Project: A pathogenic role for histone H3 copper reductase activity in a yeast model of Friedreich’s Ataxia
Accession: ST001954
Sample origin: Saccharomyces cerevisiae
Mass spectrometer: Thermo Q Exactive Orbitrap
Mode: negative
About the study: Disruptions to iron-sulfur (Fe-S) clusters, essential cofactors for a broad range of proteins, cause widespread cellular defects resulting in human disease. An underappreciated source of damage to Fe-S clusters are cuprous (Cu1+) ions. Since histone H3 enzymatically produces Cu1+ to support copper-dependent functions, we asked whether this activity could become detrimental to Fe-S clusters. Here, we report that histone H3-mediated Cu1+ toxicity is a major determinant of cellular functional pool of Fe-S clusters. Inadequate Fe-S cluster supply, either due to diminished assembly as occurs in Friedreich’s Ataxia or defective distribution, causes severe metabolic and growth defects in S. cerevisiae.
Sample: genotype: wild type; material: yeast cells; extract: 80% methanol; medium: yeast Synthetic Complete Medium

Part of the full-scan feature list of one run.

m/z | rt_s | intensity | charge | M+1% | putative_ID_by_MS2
496.2667 | 104 | 3.2e6 | 1 | 24 |
494.2509 | 104 | 2.8e6 | 1 | 24 |
299.1964 | 104 | 2.8e6 | - | - |
294.0833 | 104 | 2.3e6 | 2 | 26 |
450.2611 | 106 | 2.1e7 | 1 | 23 | LPE 16:1, C21H42NO7P [M-H]-
554.3080 | 106 | 2.0e7 | 1 | 27 |
173.0237 | 106 | 5.0e6 | - | - |
407.2192 | 106 | 3.8e6 | 1 | 24 |
543.2558 | 106 | 2.7e6 | 1 | 30 |
143.1061 | 109 | 2.9e8 | 1 | 9 |
148.9511 | 112 | 1.3e7 | - | - |
243.1705 | 112 | 1.0e7 | - | - |
271.1656 | 112 | 4.7e6 | - | - |
159.1012 | 112 | 4.0e6 | - | - |
277.1549 | 112 | 3.7e6 | - | - |
242.1752 | 112 | 2.0e6 | - | - |
129.0906 | 112 | 2.0e6 | - | - |
115.0750 | 115 | 7.4e7 | - | - |
277.1219 | 115 | 5.4e6 | - | - |
300.1919 | 115 | 3.0e6 | - | - |
129.0542 | 115 | 2.2e6 | - | - |
209.0807 | 118 | 2.3e6 | 1 | 11 |
190.0530 | 121 | 1.7e7 | 1 | 7 |
205.0706 | 121 | 3.5e6 | 1 | 8 |
201.1232 | 121 | 2.5e6 | - | - |
112.9841 | 124 | 1.3e7 | 1 | 2 |
144.0440 | 124 | 2.3e6 | - | - |
134.0457 | 139 | 3.2e6 | 1 | 5 |
101.0593 | 145 | 3.2e6 | 1 | 5 |
257.0771 | 154 | 1.6e6 | 1 | 12 |
121.0280 | 157 | 4.5e6 | 1 | 7 |
146.0267 | 171 | 3.2e7 | 1 | 5 |
203.0484 | 171 | 6.2e6 | 1 | 7 |
174.0217 | 171 | 1.6e6 | 1 | 8 |
160.0424 | 174 | 1.1e7 | 1 | 6 |
231.1340 | 174 | 4.2e6 | 1 | 11 |
116.0524 | 174 | 2.3e6 | - | - |
176.0373 | 174 | 1.6e6 | 1 | 6 |
87.0437 | 177 | 6.1e6 | 1 | 4 |
133.0491 | 180 | 1.8e7 | 1 | 6 |
